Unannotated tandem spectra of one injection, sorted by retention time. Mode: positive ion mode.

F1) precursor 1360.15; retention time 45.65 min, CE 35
582.2766:506  971.3181:293  974.9705:144  1245.5480:277  1334.5933:698  1341.6284:999

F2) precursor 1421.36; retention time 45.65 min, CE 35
609.5702:879  754.4491:381  771.4921:329  824.5974:242  1047.7257:532  1050.8754:467  1106.7159:220  1190.1055:447  1239.7111:999  1368.6533:859  1385.8025:826

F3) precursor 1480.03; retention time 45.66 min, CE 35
1053.5386:999  1271.5598:156  1451.6207:223  1461.8824:354  1463.0072:678

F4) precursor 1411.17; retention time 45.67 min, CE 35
537.5656:218  658.3481:136  689.3020:367  766.4515:161  945.4399:777  946.5760:214  980.2150:187  993.5680:286  1181.4724:521  1249.1206:358  1297.8396:105  1392.8831:618  1393.6945:999  1394.7594:146

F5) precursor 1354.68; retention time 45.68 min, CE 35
437.2867:367  441.2469:379  702.5353:999  775.0742:242  827.7701:535  888.6691:174  1084.1375:626  1113.5221:162  1214.5736:273  1225.7351:232  1241.5316:161  1270.7493:248  1333.7562:216  1336.5120:146

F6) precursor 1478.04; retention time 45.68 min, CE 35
602.3065:908  738.6841:999  938.7333:227  975.4182:179  1208.6743:384  1350.8289:360  1432.7731:599

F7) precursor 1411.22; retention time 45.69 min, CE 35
635.4070:351  751.2705:146  782.6187:470  811.8508:353  901.4276:164  1119.7300:261  1136.5144:192  1168.0154:275  1200.8870:126  1277.9263:157  1284.6296:187  1366.3464:745  1393.4696:999

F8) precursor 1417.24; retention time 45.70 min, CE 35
623.2812:514  679.3846:228  722.3329:575  974.0740:159  1137.5233:999  1290.0338:280  1319.3192:489  1327.8467:342

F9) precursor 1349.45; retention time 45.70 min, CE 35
575.7827:305  815.9817:488  887.9781:360  984.1421:676  1115.7000:176  1321.5505:339  1331.6132:999

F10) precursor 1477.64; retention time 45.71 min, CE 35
483.3071:999  554.3991:589  604.8975:367  854.9884:84  1074.5527:167  1349.5005:315  1414.6492:99  1441.7300:234  1442.6483:228  1459.7858:766  1461.4806:846

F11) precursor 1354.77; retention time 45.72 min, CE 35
478.3757:318  827.6342:550  1059.4185:822  1076.4858:994  1255.5293:928  1336.7460:999

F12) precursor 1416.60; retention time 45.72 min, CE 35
568.2213:350  572.0079:737  857.7363:255  1059.8368:274  1153.1544:699  1388.9233:362  1398.7996:590  1400.0596:999

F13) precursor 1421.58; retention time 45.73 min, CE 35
611.5240:392  641.3319:999  714.5652:402  809.1609:432  979.1384:399  1123.4971:503  1281.1227:470  1291.3556:311  1308.8569:247  1351.6931:257  1375.6116:642  1387.5322:470  1403.8121:460  1404.6152:867

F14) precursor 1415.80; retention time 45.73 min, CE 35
1027.6754:226  1245.3359:226  1380.3030:267  1387.8379:999  1398.5914:196

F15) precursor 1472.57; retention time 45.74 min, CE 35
570.2160:310  671.6161:188  820.6951:250  959.8676:999  1145.7125:483  1215.1890:250  1308.5674:288  1343.6649:823  1436.3007:434  1454.9078:557

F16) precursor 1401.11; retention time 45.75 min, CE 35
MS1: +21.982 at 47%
540.2750:388  1039.5078:169  1086.7585:130  1173.3831:593  1227.3430:385  1249.9155:143  1255.6195:281  1287.2661:351  1364.8816:77  1371.8534:290  1372.7788:713  1382.4548:371  1383.6567:999

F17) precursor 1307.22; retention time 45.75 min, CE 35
348.0738:516  555.5651:472  557.3646:692  662.1006:370  689.1683:236  792.4919:824  1071.4969:578  1086.7859:433  1094.8479:218  1106.3376:658  1151.4817:667  1211.2034:999  1284.9814:775  1288.7559:632

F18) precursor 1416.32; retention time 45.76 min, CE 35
613.2911:156  688.5697:696  876.4757:715  955.5266:276  1004.7047:758  1026.5404:999  1324.7527:201  1357.3152:617  1397.5696:398

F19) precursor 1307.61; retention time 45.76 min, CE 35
402.2360:141  532.1472:410  744.1797:323  873.4114:380  1097.8733:185  1235.8130:152  1252.7479:999

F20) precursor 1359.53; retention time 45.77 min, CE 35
1054.6586:286  1089.3386:474  1247.5098:351  1314.2131:999  1331.2854:532

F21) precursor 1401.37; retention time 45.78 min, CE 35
540.4490:382  589.2278:147  610.4213:401  960.1105:320  998.9364:342  1038.4526:281  1089.5757:383  1147.8900:201  1154.7366:132  1204.8018:466  1267.7607:188  1280.1619:318  1383.0554:999  1383.8220:460

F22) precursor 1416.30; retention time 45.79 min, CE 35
376.3207:269  487.7889:107  622.5793:56  756.4441:155  947.8994:176  965.3942:165  1020.9760:188  1170.4512:304  1353.4727:138  1375.8865:999  1387.9849:136  1397.8198:263  1398.6477:112

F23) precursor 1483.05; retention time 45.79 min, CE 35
700.5009:201  931.0406:349  1034.8887:626  1078.2114:999  1190.6455:142  1316.3813:818  1354.6477:835  1417.3516:482  1460.5793:296

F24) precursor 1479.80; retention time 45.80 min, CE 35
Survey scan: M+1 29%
419.4131:999  424.8154:119  824.5679:650  1126.5059:639  1248.6711:158  1457.4994:136

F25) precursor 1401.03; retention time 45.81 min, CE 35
394.1503:230  583.9222:749  802.6144:892  843.2230:380  902.4882:604  1228.3928:216  1271.3932:282  1286.5906:761  1356.8433:697  1382.5684:472  1383.9977:999

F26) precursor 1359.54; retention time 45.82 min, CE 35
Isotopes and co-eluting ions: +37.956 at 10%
530.7892:441  1173.5712:699  1228.8057:534  1245.0031:476  1286.5535:338  1329.5806:391  1330.7047:999  1331.3818:420  1343.0203:170

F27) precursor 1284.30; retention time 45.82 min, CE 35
418.3664:140  668.6757:377  742.4904:352  842.2125:166  946.7631:290  1049.5254:999  1055.6425:193  1093.9865:370  1139.0386:510  1227.7268:745  1248.5575:167  1249.5876:274  1265.7993:217  1266.4502:438

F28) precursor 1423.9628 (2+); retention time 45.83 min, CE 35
1774.0060:288  1878.1482:54  1905.2859:70  1923.4117:64  1954.2546:215  1959.7535:128  1965.9877:71  1968.1766:785  1979.4884:61  1982.4333:999  1983.1617:386  1989.6965:212  1991.2850:307  1999.7659:53

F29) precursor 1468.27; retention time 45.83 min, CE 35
634.4271:865  658.2069:234  979.5302:372  1012.7139:313  1241.8789:372  1433.1508:999  1437.1239:464  1439.9193:624

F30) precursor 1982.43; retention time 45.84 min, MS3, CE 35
1808.8196:141  1903.0510:94  1907.1318:999  1916.7744:111  1921.0938:237  1930.9370:400  1940.4934:144  1950.1221:215  1954.4705:216  1958.7668:445  1962.7258:126  1965.5476:94  1970.0879:291  1979.8596:283

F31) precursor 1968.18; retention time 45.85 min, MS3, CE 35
1881.8513:71  1885.4038:98  1898.0818:112  1903.2942:388  1906.2803:115  1908.1694:69  1912.8000:999  1915.5469:445  1919.5300:225  1940.4988:63  1953.3542:166  1960.9543:97  1965.7322:231  1966.5330:308

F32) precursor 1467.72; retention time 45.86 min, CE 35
432.4443:482  721.1351:385  756.3977:437  1166.8427:227  1204.6790:436  1220.5562:446  1227.4155:175  1232.6359:999  1397.6782:447  1421.1163:412  1424.0190:235

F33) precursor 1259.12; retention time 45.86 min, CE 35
551.2427:489  578.7984:327  665.3413:299  682.3790:638  697.5269:421  698.2180:665  736.5656:631  790.4071:365  823.2131:492  854.8101:299  1081.9041:586  1186.7717:307  1209.9683:570  1240.7343:999

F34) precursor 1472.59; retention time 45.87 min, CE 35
760.8719:262  866.2397:340  886.9604:170  889.2913:238  917.5555:529  993.8505:355  1251.0199:314  1267.7473:420  1317.2373:105  1343.4844:155  1368.6229:378  1374.8420:346  1382.4539:999

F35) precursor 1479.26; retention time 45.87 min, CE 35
618.1803:158  635.4236:204  706.4839:207  859.6699:999  975.6024:158  1312.6583:260  1373.7738:894  1434.7001:433

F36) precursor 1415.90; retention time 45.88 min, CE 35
593.7903:447  678.1169:448  1041.6188:801  1100.6379:884  1192.9697:312  1200.0916:582  1287.8832:999  1326.7115:515  1377.0320:951  1397.5031:217

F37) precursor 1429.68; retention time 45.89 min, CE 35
490.8826:356  934.1105:874  1210.4080:999

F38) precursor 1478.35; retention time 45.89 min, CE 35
780.3839:653  803.6398:559  1087.4312:782  1350.0962:999

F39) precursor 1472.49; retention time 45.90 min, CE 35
428.4537:106  902.4750:140  957.3418:382  1017.7982:339  1247.0251:130  1257.1980:528  1287.0598:999  1454.5758:453

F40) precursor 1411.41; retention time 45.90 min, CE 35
438.8699:591  522.2000:401  743.7214:297  886.3729:307  941.4237:342  945.7457:578  965.2395:574  1038.4684:803  1213.5223:834  1341.6595:999  1362.0703:968  1394.9240:719

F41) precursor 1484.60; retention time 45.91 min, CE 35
713.9529:328  854.4023:367  1334.7534:329  1335.7615:845  1369.5815:999  1373.7327:256  1386.4077:569

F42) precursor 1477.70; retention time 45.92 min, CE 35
935.1251:999

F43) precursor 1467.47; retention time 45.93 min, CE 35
559.3970:443  644.4105:341  670.8733:229  716.5139:134  945.1847:287  1033.9735:274  1096.6628:724  1153.5579:449  1186.9806:304  1278.1935:999  1366.6863:911  1403.6940:197  1449.1118:293  1450.6678:374

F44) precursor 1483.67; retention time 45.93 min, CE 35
560.6906:389  669.0461:136  761.4324:357  945.0881:339  1267.4473:278  1321.9475:181  1461.5237:999

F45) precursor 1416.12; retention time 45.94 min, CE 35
409.2194:305  912.2617:380  917.5645:238  943.9834:912  962.5011:441  1042.5878:516  1063.7024:289  1271.0527:999  1380.0886:798  1398.8865:832

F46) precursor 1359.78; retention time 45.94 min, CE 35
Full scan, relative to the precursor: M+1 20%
564.6465:129  590.1505:108  676.6234:238  776.5898:174  796.7023:489  1209.2394:999  1292.6333:201  1312.8036:69  1315.2002:264

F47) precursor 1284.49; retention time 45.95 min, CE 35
423.3425:303  673.5951:377  720.6154:263  857.7753:171  939.6873:230  1024.4661:353  1056.8666:176  1092.3871:192  1114.4802:378  1153.9492:227  1212.6216:716  1262.7200:999  1265.6206:358  1270.3635:602

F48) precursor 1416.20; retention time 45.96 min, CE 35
404.3241:602  580.4638:528  977.6475:937  1276.7842:753  1342.0056:363  1379.6650:999  1397.6993:702

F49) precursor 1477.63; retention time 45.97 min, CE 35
978.6185:599  1141.3026:134  1203.3062:435  1323.0895:356  1352.5330:248  1358.0815:999  1367.9772:399  1459.8915:345  1464.0265:269

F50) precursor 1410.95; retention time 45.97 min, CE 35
405.3145:398  601.3797:390  609.3304:399  848.1023:727  897.6924:425  1103.8455:789  1278.7222:295  1297.9296:426  1366.6719:346  1375.7368:776  1383.0911:967  1390.7373:361  1392.7141:999  1395.1278:827

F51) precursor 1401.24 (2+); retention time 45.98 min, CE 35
1900.6991:95  1905.3890:61  1926.4250:421  1946.3341:211  1950.2937:94  1952.7904:65  1959.2821:123  1964.8767:203  1970.9088:58  1975.5144:40  1985.2164:165  1987.5079:388  1997.6725:999  1998.4739:55

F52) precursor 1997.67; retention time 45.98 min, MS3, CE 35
1843.9524:144  1926.2285:127  1929.3511:150  1933.1985:228  1934.8127:451  1936.1760:127  1946.5090:100  1960.0740:142  1971.3152:999  1972.0505:694  1979.4951:556  1983.3792:504  1987.6941:454  1992.6907:335

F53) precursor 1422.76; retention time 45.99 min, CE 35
850.4164:441  946.9990:292  1069.6230:589  1095.2339:402  1131.5398:418  1174.9204:463  1190.1626:999  1190.8820:363  1277.6902:366  1289.7830:226  1290.4481:515  1394.8201:912  1404.6643:339  1405.7864:593

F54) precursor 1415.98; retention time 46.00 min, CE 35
666.8639:131  761.6104:466  912.7065:292  1005.9929:419  1120.5217:309  1176.8042:766  1236.7155:225  1355.5796:936  1379.7374:514  1387.7330:999  1397.2325:182  1398.5212:507

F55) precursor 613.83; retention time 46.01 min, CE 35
303.3462:152  373.3269:140  375.3179:224  389.2391:669  405.3615:382  441.1096:512  457.1781:322  481.3173:999  525.2560:376  564.5437:570  580.4233:358  586.7374:587  597.3934:812  604.4185:995

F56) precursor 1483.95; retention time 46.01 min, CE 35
527.1323:133  756.5292:231  1110.2257:117  1380.9949:335  1393.7251:331  1417.3264:999  1440.0924:140

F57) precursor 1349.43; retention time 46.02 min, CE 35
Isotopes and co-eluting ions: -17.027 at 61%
415.7387:200  457.4898:320  556.5497:115  762.7932:93  979.6731:999  1123.6147:225  1330.8737:137

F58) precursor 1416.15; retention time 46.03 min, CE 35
573.4785:227  891.0997:999  991.4720:125  1118.3379:199  1147.1227:164  1193.5681:547  1285.8264:634  1398.3164:292  1399.2628:246

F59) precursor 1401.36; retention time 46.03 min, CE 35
650.4225:319  755.6051:299  813.6431:262  817.6144:316  861.4427:275  906.5753:403  915.6425:614  935.3070:366  1022.4843:390  1089.2941:275  1330.2900:186  1362.9999:412  1382.8201:285  1384.8831:999

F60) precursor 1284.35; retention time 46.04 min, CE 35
753.6284:333  961.4441:342  994.2333:378  996.0579:289  1024.7434:717  1127.5112:192  1166.6650:320  1196.6738:999  1213.0825:330  1239.8311:337  1247.8617:211  1251.2947:345  1266.0286:345  1266.7635:356

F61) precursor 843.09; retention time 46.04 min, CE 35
372.2809:517  491.9905:441  585.4363:385  605.3241:436  653.4916:454  775.5543:786  783.0909:522  802.2714:366  809.1072:551  815.7584:767  823.0197:908  824.6047:674  825.4208:999  826.6686:690

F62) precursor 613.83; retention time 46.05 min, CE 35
354.3163:243  372.1081:213  389.2922:237  485.0963:400  489.2928:519  500.2136:775  513.3201:220  549.1063:661  576.3249:699  577.0745:297  596.2670:554  597.0536:999  600.0281:436  605.2789:881

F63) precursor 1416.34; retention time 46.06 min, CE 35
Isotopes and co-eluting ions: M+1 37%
478.0573:166  865.7643:292  1003.6213:131  1045.2659:143  1114.7012:186  1234.9072:446  1255.8167:246  1283.8718:245  1318.2556:154  1387.9333:519  1397.3063:446  1398.6018:999

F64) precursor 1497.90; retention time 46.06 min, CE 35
830.7555:196  1146.1960:132  1170.7087:829  1353.4275:999  1464.3458:250  1479.7941:726  1483.1019:412

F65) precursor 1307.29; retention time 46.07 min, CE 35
379.2010:370  434.4913:291  558.5210:152  700.6824:241  767.0306:169  821.4280:243  880.9165:428  1029.9139:178  1044.5115:567  1161.5308:189  1221.6865:999  1266.3464:355  1295.7947:800  1298.9410:175

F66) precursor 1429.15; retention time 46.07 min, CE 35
631.7668:240  895.2994:999  1018.3256:845  1106.5873:679

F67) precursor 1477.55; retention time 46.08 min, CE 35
1234.6240:178  1258.5581:999  1363.7644:368

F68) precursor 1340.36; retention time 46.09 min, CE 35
635.4574:134  707.3657:108  758.1334:159  1073.7512:82  1100.6947:125  1125.1118:213  1126.1782:100  1228.4545:137  1259.7278:132  1268.8599:73  1296.8752:314  1312.7791:560  1322.8799:259  1327.9536:999

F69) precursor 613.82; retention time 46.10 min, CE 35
415.2997:179  449.2791:402  457.2204:138  462.0896:384  481.3289:516  482.1523:173  484.7584:320  596.5643:182  597.4518:999

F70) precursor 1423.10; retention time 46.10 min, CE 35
997.4747:235  1189.9675:452  1290.8676:137  1341.7408:999  1380.9902:603

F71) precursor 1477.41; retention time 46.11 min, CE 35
660.4535:640  808.7204:999  908.4763:516  924.3168:240  993.5305:254  994.4551:293  1360.6281:361  1363.2822:554  1375.7749:216  1459.1599:628

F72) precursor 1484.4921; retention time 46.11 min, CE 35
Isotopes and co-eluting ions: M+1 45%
1093.1321:173  1241.7708:123  1315.9160:112  1356.7880:239  1437.9119:164  1456.8539:999

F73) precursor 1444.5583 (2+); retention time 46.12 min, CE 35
1830.3323:95  1934.5299:27  1935.4359:29  1939.5930:28  1945.9015:228  1964.4752:51  1968.7152:273  1970.3082:27  1975.5281:26  1977.4984:70  1979.9943:174  1991.6575:191  1993.9060:999  1996.1862:325

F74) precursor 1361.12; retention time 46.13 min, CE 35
879.5205:393  911.9363:460  1149.8414:999

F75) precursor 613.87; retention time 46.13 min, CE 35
239.2077:349  354.3571:760  394.2406:213  412.3112:115  426.3792:436  457.0773:82  472.7278:331  515.6229:394  517.4103:377  518.9440:285  579.9511:779  586.1152:358  596.3188:755  597.4145:999

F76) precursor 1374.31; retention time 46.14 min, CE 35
747.0609:97  1304.8386:420  1339.3411:999  1355.8718:221

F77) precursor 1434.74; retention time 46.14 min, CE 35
939.4366:173  989.1410:999  1249.0681:479  1407.1986:159  1417.8706:419

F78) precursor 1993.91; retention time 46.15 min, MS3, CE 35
1845.3350:164  1857.3499:190  1905.6018:218  1925.1267:999  1931.8564:60  1936.0752:62  1936.9011:77  1946.9548:111  1952.4065:218  1959.1611:749  1966.0964:293  1967.7664:511  1971.7236:444  1986.4426:121

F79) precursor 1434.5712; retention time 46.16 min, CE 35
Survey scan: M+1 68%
794.7823:764  906.3937:289  973.5989:834  1057.8103:320  1389.8680:329  1406.4146:917  1415.9303:227  1416.9999:180  1417.7465:999

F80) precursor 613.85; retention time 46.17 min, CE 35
335.3470:162  354.3707:76  384.0103:220  388.7048:202  394.2192:204  403.2562:213  452.2526:56  453.2645:126  468.2175:999  482.5129:76  485.3049:56  489.7451:307  578.3569:113  582.8998:230

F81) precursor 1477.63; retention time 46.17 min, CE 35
673.3025:408  743.2435:298  858.5735:739  1026.1564:695  1251.6888:566  1269.8026:999  1460.5619:668

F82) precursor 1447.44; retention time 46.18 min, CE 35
552.2412:146  825.9449:201  947.8804:270  984.0519:750  991.7921:106  1145.5413:999  1205.9574:390  1234.9924:268  1250.6399:89  1345.9614:57

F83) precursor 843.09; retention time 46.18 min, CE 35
392.2656:375  408.6968:188  439.4294:219  473.2344:335  475.4409:208  543.4528:239  597.4794:230  683.2441:430  697.4749:383  713.5562:265  757.4426:239  791.1500:999  824.7193:373  825.7761:423

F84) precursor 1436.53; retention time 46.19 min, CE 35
603.7930:587  702.7609:948  717.3103:372  814.4035:366  1076.0392:690  1245.3943:235  1303.8778:212  1305.0663:218  1355.0367:501  1401.6270:999  1407.8010:386

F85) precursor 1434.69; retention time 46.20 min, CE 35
433.9366:551  886.6685:999  1009.6469:711  1139.9723:781  1209.7074:192  1245.9863:533  1406.8143:721  1416.8254:593

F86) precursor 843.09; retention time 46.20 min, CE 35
607.1614:166  654.1650:462  663.0050:955  716.3090:130  755.8463:745  787.1249:867  825.5175:435  834.0837:999

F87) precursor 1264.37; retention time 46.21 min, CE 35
384.1027:471  635.5934:201  723.4570:222  813.4304:396  980.8489:429  1031.0549:288  1067.4500:720  1085.4775:420  1207.1627:415  1207.8569:327  1219.6196:477  1245.5417:489  1246.5271:916  1247.6235:999

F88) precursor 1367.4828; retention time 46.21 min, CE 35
502.3488:580  984.9238:189  1294.5005:999  1315.7932:384  1333.3065:973  1350.9125:835  1351.7322:765

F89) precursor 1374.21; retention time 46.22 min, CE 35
620.2430:259  726.4797:424  812.2753:999  816.6255:221  1117.6191:189  1148.8845:814  1159.6221:595  1218.9910:213  1307.3357:829  1355.9359:445

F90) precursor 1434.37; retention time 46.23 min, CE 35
585.3572:162  789.6107:530  934.6057:241  1066.2561:999  1080.4866:402  1121.7036:142  1142.4944:665  1236.5757:131  1365.3400:81  1416.5409:420  1417.9385:262

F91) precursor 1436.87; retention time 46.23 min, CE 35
441.0571:168  764.7047:999  901.1229:251  951.7612:518  1034.6754:709  1036.4701:217  1095.8176:500  1319.0781:624  1335.6511:186  1337.6997:563  1401.8229:374  1408.4839:199  1418.4899:552

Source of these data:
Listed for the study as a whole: food metagenome, blank sample
MS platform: LTQ-FT (Thermo Fisher Scientific)
Run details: food: Bread; organism: food metagenome
Data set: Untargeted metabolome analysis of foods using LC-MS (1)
